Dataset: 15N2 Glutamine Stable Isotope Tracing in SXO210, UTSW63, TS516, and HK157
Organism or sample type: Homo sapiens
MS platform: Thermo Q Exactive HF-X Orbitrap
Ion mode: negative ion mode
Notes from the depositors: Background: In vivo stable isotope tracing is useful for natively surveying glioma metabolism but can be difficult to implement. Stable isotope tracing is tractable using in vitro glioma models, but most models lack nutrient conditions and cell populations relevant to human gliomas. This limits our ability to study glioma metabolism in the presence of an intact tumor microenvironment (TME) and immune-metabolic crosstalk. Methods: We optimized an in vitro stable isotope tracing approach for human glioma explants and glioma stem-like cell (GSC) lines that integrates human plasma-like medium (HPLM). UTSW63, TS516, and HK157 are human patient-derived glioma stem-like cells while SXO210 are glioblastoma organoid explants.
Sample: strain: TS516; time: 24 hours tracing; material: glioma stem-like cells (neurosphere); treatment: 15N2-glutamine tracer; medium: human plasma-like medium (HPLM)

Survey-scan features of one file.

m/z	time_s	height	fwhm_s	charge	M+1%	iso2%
376.975	538	1.2e5	9	-	-	-
390.952	538	1.1e5	9	-	-	-
613.140	538	8.7e4	9	-	-	-
645.027	538	7.8e4	12	1	60	-
614.137	538	7.3e4	7	1	49	-
392.949	538	6.9e4	9	-	-	-
260.088	538	5.7e4	7	-	-	-
362.906	538	4.2e4	12	-	-	-
651.035	538	3.6e4	6	-	-	-
394.948	538	3.6e4	7	-	-	-
194.013	540	5.9e5	7	-	-	-
156.991	540	5.6e5	5	-	-	-
302.533	540	1.8e5	12	-	-	-
335.902	540	5.5e4	13	-	-	-
115.999	541	7.8e5	7	-	-	-
336.898	541	1.8e5	19	1	29	15
351.997	541	6.1e4	7	-	-	-
384.959	541	5.1e4	5	-	-	-
217.046	541	4.0e4	15	-	-	-
318.921	541	3.7e4	16	-	-	-
380.905	541	3.7e4	13	-	-	-
155.037	541	3.7e4	37	-	-	-
210.931	542	3.2e5	13	-	-	-
232.979	542	1.7e5	15	-	-	-
385.957	542	1.4e5	11	-	-	-
193.035	542	1.1e5	8	-	-	-
174.954	542	1.1e5	13	-	-	-
233.924	542	5.0e4	14	-	-	-
319.114	542	4.9e4	7	-	-	-
467.959	542	4.9e4	16	-	-	-
407.901	542	4.8e4	14	-	-	-
368.984	542	4.4e4	8	-	-	-
211.931	542	3.5e4	9	-	-	-
369.982	543	2.9e5	11	1	11	-
246.981	543	1.4e5	18	-	-	-
116.928	543	1.2e5	14	-	-	-
286.912	543	1.1e5	11	-	-	-
209.934	543	8.2e4	12	-	-	-
348.998	543	7.1e4	16	-	-	-
369.021	543	5.1e4	7	-	-	-
278.929	543	4.8e4	16	-	-	-
451.986	543	4.7e4	9	-	-	-
425.949	543	4.4e4	7	-	-	-
118.969	543	4.3e4	15	-	-	-
409.975	543	3.9e4	6	-	-	-
156.944	543	3.7e4	7	-	-	-
347.003	544	1.8e5	11	-	-	-
235.953	544	1.0e5	13	-	-	-
302.947	544	6.9e4	14	-	-	-
388.891	544	4.4e4	18	-	-	-
234.062	544	4.2e4	14	-	-	-
286.973	544	3.5e4	13	-	-	-
347.039	545	3.0e5	11	-	-	-
384.960	545	6.6e4	6	-	-	-
344.958	545	4.2e4	18	-	-	-
246.073	545	4.1e4	8	-	-	-
219.062	547	1.0e5	8	-	-	-
467.188	547	6.5e4	12	-	-	-
188.056	547	5.3e4	18	-	-	-
145.062	547	4.4e4	12	-	-	-
189.051	548	6.2e5	8	-	-	-
323.041	548	3.6e5	9	-	-	-
129.019	548	3.3e5	8	-	-	-
251.003	548	2.9e5	7	-	-	-
190.048	548	1.2e5	8	-	-	-
463.977	548	9.4e4	15	-	-	-
327.984	548	9.0e4	6	-	-	-
250.007	548	6.7e4	8	-	-	-
103.040	548	5.0e4	15	-	-	-
85.999	548	3.7e4	21	-	-	-
322.044	549	5.0e5	8	1	9	33
328.980	549	2.8e5	6	-	-	-
448.004	549	2.0e5	14	-	-	-
112.040	549	1.2e5	11	-	-	-
229.011	549	1.1e5	9	-	-	-
85.029	549	8.9e4	12	-	-	-
325.035	549	6.1e4	8	-	-	-
173.009	549	4.2e4	6	-	-	-
307.073	550	3.0e5	27	1	8	-
325.184	550	1.9e5	28	-	-	-
311.168	550	1.3e5	33	-	-	-
344.998	550	1.0e5	14	-	-	-
141.020	550	8.0e4	44	-	-	-
247.093	550	6.5e4	6	-	-	-
449.001	550	6.1e4	14	-	-	-
308.072	550	5.6e4	23	-	-	-
503.999	550	5.5e4	7	-	-	-
289.115	550	5.4e4	8	-	-	-
236.910	550	5.0e4	6	-	-	-
308.057	550	4.7e4	14	-	-	-
567.963	550	4.5e4	12	-	-	-
159.066	550	3.6e4	19	-	-	-
427.019	551	7.9e5	9	1	10	7
234.913	551	6.5e5	9	-	-	-
194.946	551	4.2e5	12	-	-	-
216.928	551	3.1e5	13	-	-	-
356.999	551	2.1e5	8	-	-	-
341.025	551	1.8e5	11	-	-	-
414.977	551	1.4e5	6	-	-	-
208.065	551	1.2e5	29	-	-	-
362.996	551	1.1e5	11	-	-	-
294.880	551	1.0e5	8	-	-	-
236.902	551	1.0e5	7	-	-	-
394.955	551	7.8e4	7	-	-	-
314.880	551	7.5e4	6	-	-	-
339.199	551	7.3e4	14	-	-	-
235.913	551	7.2e4	12	-	-	-
253.924	551	6.6e4	6	-	-	-
338.887	551	6.0e4	20	-	-	-
196.894	551	5.1e4	9	-	-	-
476.958	551	4.8e4	6	-	-	-
209.012	551	4.7e4	13	-	-	-
460.984	551	4.4e4	7	-	-	-
278.920	551	4.4e4	18	-	-	-
190.018	551	3.9e4	8	-	-	-
313.890	551	3.9e4	7	-	-	-
197.010	551	3.7e4	32	-	-	-
135.945	552	6.1e5	15	-	-	-
252.924	552	5.6e5	9	-	-	-
336.999	552	5.3e5	7	-	-	-
178.972	552	5.3e5	23	-	-	-
333.971	552	2.3e5	16	-	-	-
312.891	552	2.2e5	9	-	-	-
378.981	552	2.1e5	9	-	-	-
254.913	552	2.0e5	7	-	-	-
176.936	552	1.9e5	8	-	-	-
277.033	552	1.5e5	12	-	-	-
314.905	552	1.2e5	22	-	-	-
155.009	552	1.1e5	14	-	-	-
318.989	552	1.0e5	7	-	-	-
330.901	552	9.8e4	11	-	-	-
336.887	552	8.4e4	12	-	-	-
545.981	552	8.3e4	11	-	-	-
175.946	552	8.0e4	11	-	-	-
411.948	552	7.7e4	12	-	-	-
315.960	552	7.5e4	14	-	-	-
170.997	552	7.1e4	28	-	-	-
352.861	552	6.2e4	11	-	-	-
318.876	552	5.3e4	12	-	-	-
273.073	552	4.2e4	7	-	-	-
137.024	552	3.8e4	95	-	-	-
116.035	554	2.2e5	9	-	-	-
265.148	554	2.0e5	33	1	13	-
137.940	554	1.9e5	16	-	-	-
232.902	554	1.2e5	13	-	-	-
154.928	554	9.1e4	15	-	-	-
200.943	554	8.0e4	16	-	-	-
198.918	554	8.0e4	13	-	-	-
285.019	554	7.5e4	12	-	-	-
332.975	554	6.3e4	15	-	-	-
190.035	554	5.4e4	13	-	-	-
276.895	554	5.4e4	14	-	-	-
173.056	554	5.3e4	29	-	-	-
379.136	554	5.0e4	11	-	-	-
326.187	554	4.9e4	21	-	-	-
272.088	554	4.9e4	35	-	-	-
176.944	554	4.4e4	14	-	-	-
299.965	554	4.2e4	34	-	-	-
396.854	554	4.1e4	11	-	-	-
237.091	554	3.9e4	25	-	-	-
237.983	554	3.7e4	15	-	-	-
276.866	554	3.6e4	25	-	-	-
238.910	554	3.5e4	83	-	-	-
191.019	555	2.7e5	36	-	-	-
139.007	555	9.1e4	25	-	-	-
140.917	555	8.9e4	11	-	-	-
297.153	555	6.8e4	20	-	-	-
267.029	555	6.2e4	8	-	-	-
122.907	555	6.1e4	11	-	-	-
135.031	555	5.3e4	14	-	-	-
385.111	555	4.2e4	50	-	-	-
186.998	555	4.0e4	59	-	-	-
320.913	555	4.0e4	38	-	-	-
303.003	556	1.4e5	12	-	-	-
118.951	556	6.4e4	15	-	-	-
294.905	556	5.2e4	20	-	-	-
358.869	556	4.5e4	15	-	-	-
88.988	556	4.4e4	22	-	-	-
330.879	556	4.1e4	12	-	-	-
289.964	556	4.0e4	25	-	-	-
298.931	557	2.0e5	28	-	-	-
282.957	557	1.3e5	30	-	-	-
260.910	557	7.0e4	22	-	-	-
360.869	557	6.3e4	14	-	-	-
380.869	557	4.4e4	11	-	-	-
274.887	557	4.2e4	23	-	-	-
323.037	557	3.6e4	14	-	-	-
435.119	558	1.1e5	9	-	-	-
224.857	558	6.1e4	19	-	-	-
396.908	558	4.8e4	28	-	-	-
350.103	558	4.5e4	6	-	-	-
154.026	559	7.6e5	8	1	5	3
135.031	559	2.8e5	6	-	-	-
200.954	561	8.4e4	21	-	-	-
261.036	561	4.5e4	111	-	-	-
278.932	561	4.4e4	19	-	-	-
110.036	562	4.6e5	14	-	-	-
241.012	562	6.9e4	7	-	-	-
288.908	562	4.6e4	9	-	-	-
145.014	563	4.1e5	7	-	-	-
